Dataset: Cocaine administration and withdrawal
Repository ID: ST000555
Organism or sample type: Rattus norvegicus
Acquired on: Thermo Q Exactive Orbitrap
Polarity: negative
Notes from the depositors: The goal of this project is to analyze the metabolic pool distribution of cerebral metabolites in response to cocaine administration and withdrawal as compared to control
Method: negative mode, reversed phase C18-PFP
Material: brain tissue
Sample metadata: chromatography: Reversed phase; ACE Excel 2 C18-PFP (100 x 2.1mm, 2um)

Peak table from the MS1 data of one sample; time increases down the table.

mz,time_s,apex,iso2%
338.3,269,5.8e3,-
354.3,269,7.2e3,-
954.9,270,1.7e4,-
943.9,270,1.5e4,-
272.9,270,6.5e3,-
250.4,270,6.4e3,-
600.0,271,6.7e3,-
578.3,271,6.0e3,-
493.3,271,4.1e4,10
235.3,271,2.5e4,-
515.3,271,2.1e4,24
528.3,271,1.3e4,-
599.0,271,9.8e3,-
263.9,271,8.1e3,-
550.4,271,8.1e3,-
621.1,271,7.8e3,-
449.4,271,5.8e3,-
424.3,272,2.9e4,-
439.1,272,8.2e3,-
461.2,272,7.7e3,-
438.3,272,5.9e3,-
355.2,272,2.2e4,-
166.1,272,1.7e4,-
356.4,272,1.3e4,-
392.4,272,5.5e3,-
531.2,272,5.1e3,-
444.3,273,2.3e4,30
367.2,273,1.1e4,-
268.1,273,6.3e3,-
341.2,273,2.6e4,-
952.0,273,9.4e3,-
607.3,273,6.3e3,-
244.2,273,5.2e3,-
340.6,273,5.0e3,-
425.1,274,1.2e4,-
761.4,274,8.7e3,-
436.2,274,8.3e3,-
950.5,274,5.2e3,-
469.2,274,5.1e3,-
736.5,274,9.3e3,-
211.1,274,1.9e4,-
174.2,274,8.4e3,-
704.9,274,5.2e3,-
286.8,274,5.1e3,-
250.8,275,1.3e4,-
215.2,275,1.1e4,-
283.3,275,8.8e3,-
505.3,275,8.0e3,-
471.9,275,6.0e3,-
403.3,275,1.3e4,-
212.1,275,5.1e3,-
307.2,276,1.1e4,-
558.0,276,9.0e3,-
484.5,276,5.6e3,-
157.1,276,5.4e4,-
476.3,276,6.5e3,-
262.1,277,1.6e4,-
529.7,277,6.9e3,-
401.0,277,6.6e3,-
452.2,277,2.4e4,-
334.7,277,9.9e3,-
580.1,277,6.4e3,-
362.1,277,5.8e3,-
384.2,277,5.3e3,-
239.1,278,4.1e4,-
278.2,278,2.5e4,-
388.2,278,8.0e3,-
187.1,278,7.0e3,-
621.5,278,3.5e4,11
474.3,278,1.3e4,-
366.2,278,1.0e4,-
446.3,278,8.7e3,-
643.4,278,7.0e3,-
475.3,278,6.9e3,-
424.3,279,1.4e4,-
505.1,279,7.7e3,-
377.0,279,4.9e4,8
587.1,279,2.5e4,-
398.9,279,1.8e4,-
588.0,279,1.8e4,17
610.3,279,8.4e3,-
463.4,279,8.3e3,-
632.2,279,7.9e3,-
421.2,279,7.4e3,-
653.2,279,6.6e3,-
737.0,279,6.2e3,-
299.2,279,2.8e4,-
649.4,279,1.2e4,-
416.3,279,1.0e4,-
631.2,279,9.1e3,-
671.2,279,8.6e3,-
338.2,279,7.6e3,-
523.1,279,7.3e3,-
987.5,279,6.5e3,-
965.4,279,5.3e3,-
791.4,279,5.1e3,-
417.0,280,3.3e4,-
689.4,280,1.4e4,-
667.2,280,1.4e4,-
522.5,280,8.7e3,-
644.5,280,8.4e3,-
628.0,280,7.6e3,-
351.3,280,7.0e3,-
645.6,280,7.0e3,-
795.4,280,6.1e3,-
439.2,280,1.7e4,-
375.1,280,8.0e3,-
536.2,280,5.2e3,-
414.3,281,6.3e3,-
545.3,281,5.7e3,-
628.9,281,5.1e3,-
424.3,281,1.1e4,-
593.2,281,6.5e3,-
278.2,282,6.2e3,-
269.1,282,6.7e3,-
165.1,282,5.2e3,-
335.2,283,5.0e4,-
253.2,283,8.6e3,-
469.9,283,8.2e3,-
450.2,283,5.4e3,-
447.9,283,1.6e4,-
492.2,283,9.9e3,-
440.5,283,9.6e3,-
443.3,283,5.3e3,-
357.1,284,3.5e4,-
339.2,284,2.1e4,-
271.2,284,1.3e4,-
441.2,284,8.1e3,-
472.3,284,5.2e3,-
422.2,284,4.6e4,-
315.2,284,8.0e3,-
207.0,284,6.0e3,-
395.3,285,5.5e3,-
301.2,285,1.1e4,-
370.5,286,7.6e3,-
303.1,287,2.1e4,-
425.2,287,2.0e4,-
213.2,287,1.3e4,-
356.4,287,1.2e4,-
867.6,287,8.0e3,-
193.1,287,7.8e3,-
281.2,287,1.0e4,-
391.2,287,7.1e3,-
392.4,287,5.6e3,-
485.0,287,5.5e3,-
359.3,288,3.7e4,-
227.1,288,1.3e4,-
348.1,288,1.2e4,-
502.5,288,1.1e4,-
350.2,288,9.6e3,-
179.2,288,5.5e3,-
374.2,289,3.4e4,-
502.1,289,1.2e4,-
228.3,289,8.7e3,-
272.8,289,7.5e3,-
466.1,289,5.1e3,-
477.3,289,2.1e4,-
527.3,289,9.6e3,-
315.3,289,8.9e3,-
507.0,289,6.4e3,-
318.3,289,5.8e3,-
949.3,289,5.3e3,-
317.2,290,1.3e4,-
868.2,290,8.0e3,-
209.2,290,7.1e3,-
327.3,290,1.3e4,-
405.3,290,9.0e3,-
345.5,291,3.3e4,-
344.5,291,2.9e4,-
343.4,291,2.0e4,-
342.5,291,1.4e4,-
367.4,291,9.2e3,-
341.4,291,9.0e3,-
340.4,291,8.9e3,-
861.6,291,7.9e3,-
172.1,291,7.2e3,-
999.8,291,4.9e4,-
930.0,291,7.9e3,-
912.6,291,7.5e3,-
156.2,292,4.5e4,-
335.2,292,3.8e4,-
857.1,292,3.2e4,-
419.0,292,1.6e4,-
325.2,292,1.0e4,-
441.4,292,8.4e3,-
326.3,292,6.5e3,-
524.9,292,6.0e3,-
454.3,292,5.6e3,-
213.1,292,3.1e4,-
693.5,292,1.9e4,-
243.2,292,1.6e4,-
337.3,292,1.6e4,-
338.4,292,7.0e3,-
239.2,293,8.2e3,-
929.0,293,6.5e3,-
455.3,293,3.5e4,-
287.2,293,2.3e4,-
383.3,293,1.2e4,-
180.3,293,9.0e3,-
387.2,293,7.9e3,-
348.3,293,7.3e3,-
397.3,294,4.1e4,-
357.4,294,1.2e4,-
502.8,294,7.8e3,-
491.3,294,6.9e3,-
386.4,294,5.8e3,-
229.0,294,1.8e4,-
329.1,294,1.1e4,-
395.2,294,9.1e3,-
479.4,294,7.5e3,-
481.2,294,7.1e3,-
520.3,294,7.1e3,-
887.0,294,6.8e3,-
503.2,294,6.1e3,-
586.6,294,5.3e3,-
748.6,294,5.2e3,-
163.1,294,5.1e3,-
381.2,294,4.2e4,-
236.1,294,4.0e4,-
380.1,294,2.5e4,-
235.1,294,1.2e4,-
303.0,294,9.5e3,-
195.2,294,8.9e3,-
378.6,294,8.0e3,-
223.1,294,7.4e3,-
349.2,294,6.9e3,-
529.2,294,6.4e3,-
797.7,294,5.8e3,-
738.2,294,5.6e3,-
376.5,294,5.4e3,-
724.3,294,5.1e3,-
673.5,294,5.1e3,-
257.2,295,2.0e4,-
379.2,295,1.1e4,-
281.3,295,8.4e3,-
542.3,295,8.0e3,-
944.5,295,6.7e3,-
307.3,295,6.6e3,-
449.9,295,6.2e3,-
594.3,295,6.1e3,-
702.2,295,5.5e3,-
564.4,295,5.3e3,-
187.1,295,9.8e3,-
433.3,295,9.6e3,-
449.0,295,9.2e3,-
451.2,295,6.7e3,-
260.2,295,6.6e3,-
311.3,296,3.2e4,-
535.5,296,1.5e4,-
183.2,296,1.3e4,-
483.2,296,9.8e3,-
171.1,296,5.3e4,-
849.1,296,8.6e3,-
565.3,296,6.9e3,-
390.2,296,6.9e3,-
376.3,296,3.0e4,-
848.6,296,1.4e4,-
292.2,296,9.3e3,-
315.2,296,8.9e3,-
863.8,296,8.3e3,-
360.2,296,6.6e3,-
950.7,296,6.3e3,-
953.9,296,5.4e3,-
250.3,297,2.9e4,-
309.2,297,1.4e4,-
487.7,297,1.1e4,-
477.3,297,9.7e3,-
265.2,297,1.3e4,-
253.2,297,1.1e4,-
167.0,297,1.1e4,-
319.2,298,1.8e4,20
491.0,298,1.0e4,-
339.3,298,2.4e4,-
207.0,298,1.0e4,-
389.2,298,6.1e3,-
879.8,298,5.9e3,-
449.3,299,2.7e4,-
400.4,299,2.0e4,-
380.1,299,1.7e4,-
399.3,299,1.6e4,-
382.1,299,1.1e4,-
350.4,299,8.6e3,-
872.8,299,5.5e3,-
497.3,299,4.5e4,22
519.2,299,2.4e4,28
248.3,299,2.3e4,-
536.4,299,1.9e4,-
475.3,299,1.8e4,-
359.2,299,1.3e4,-
277.2,299,1.2e4,-
405.3,299,5.9e3,-
808.6,299,5.7e3,-
412.3,299,5.2e3,-
422.3,300,5.3e4,-
267.2,300,4.2e4,-
195.2,300,2.9e4,-
325.3,300,2.3e4,-
335.2,300,1.8e4,-
603.0,300,1.0e4,-
486.5,300,8.8e3,-
433.5,300,8.0e3,-
620.0,300,6.7e3,-
626.3,300,6.4e3,-
725.4,300,5.3e3,-
704.1,300,5.1e3,-
984.9,300,5.1e3,-
464.3,300,2.8e4,-
343.3,300,1.7e4,-
584.3,300,7.8e3,-
865.5,300,5.9e3,-
856.3,300,5.6e3,-
522.4,300,5.2e3,-
977.3,300,5.1e3,-
313.3,301,2.2e4,-
429.3,301,1.6e4,-
902.4,301,9.9e3,-
926.5,301,9.3e3,-
990.7,301,8.7e3,-
344.2,301,7.5e3,-
559.2,301,6.9e3,-
472.5,301,6.4e3,-
490.4,301,6.2e3,-
832.0,301,5.6e3,-
611.2,301,5.2e3,-
943.3,301,3.8e4,14
257.2,301,3.3e4,-
539.1,301,2.6e4,24
453.2,301,2.3e4,-
903.3,301,2.2e4,-
429.0,301,2.1e4,-
596.9,301,1.8e4,30
816.5,301,1.7e4,-
513.2,301,1.6e4,-
921.1,301,1.5e4,-
575.1,301,1.3e4,-
445.3,301,1.3e4,-
505.1,301,1.2e4,-
355.2,301,1.2e4,-
383.3,301,1.1e4,-
553.3,301,1.1e4,-
860.5,301,1.0e4,-
506.2,301,8.4e3,-
965.5,301,8.2e3,-
524.2,301,7.7e3,-
512.3,301,7.2e3,-
625.4,301,7.1e3,-
700.4,301,6.9e3,-
619.2,301,6.5e3,-
995.9,301,6.5e3,-
894.4,301,6.1e3,-
384.3,301,5.3e3,-
654.4,301,5.3e3,-
292.1,301,3.7e4,-
447.2,301,3.5e4,-
239.1,301,2.3e4,-
217.2,301,1.3e4,-
215.2,301,9.3e3,-
531.2,301,9.1e3,-
556.6,301,8.4e3,-
527.3,301,7.2e3,-
467.3,301,6.8e3,-
718.3,301,6.6e3,-
393.1,301,5.7e3,-
905.2,301,5.7e3,-
341.3,302,4.4e4,-
211.2,302,2.5e4,-
955.0,302,1.2e4,-
268.3,302,1.2e4,-
995.2,302,8.6e3,-
999.5,302,8.0e3,-
372.6,302,7.6e3,-
532.4,302,7.5e3,-
363.2,302,7.3e3,-
533.3,302,6.2e3,-
285.0,302,5.1e4,-
235.2,302,3.7e4,-
227.2,302,3.7e4,-
299.0,302,3.6e4,-
195.0,302,2.6e4,-
449.2,302,2.4e4,-
365.3,302,1.0e4,-
151.1,302,8.6e3,-
127.1,302,6.9e3,-
349.3,302,6.7e3,-
868.4,302,6.7e3,-
474.6,302,6.5e3,-
884.3,302,5.5e3,-
607.5,303,2.6e4,-
511.2,303,1.0e4,-
394.0,303,8.6e3,-
93.0,303,8.6e3,-
926.0,303,8.1e3,-
366.4,303,7.8e3,-
689.4,303,6.4e3,-
812.4,303,6.1e3,-
823.5,303,6.0e3,-
348.4,303,6.0e3,-
696.8,303,5.7e3,-
434.3,303,5.7e3,-
288.9,303,1.2e4,-
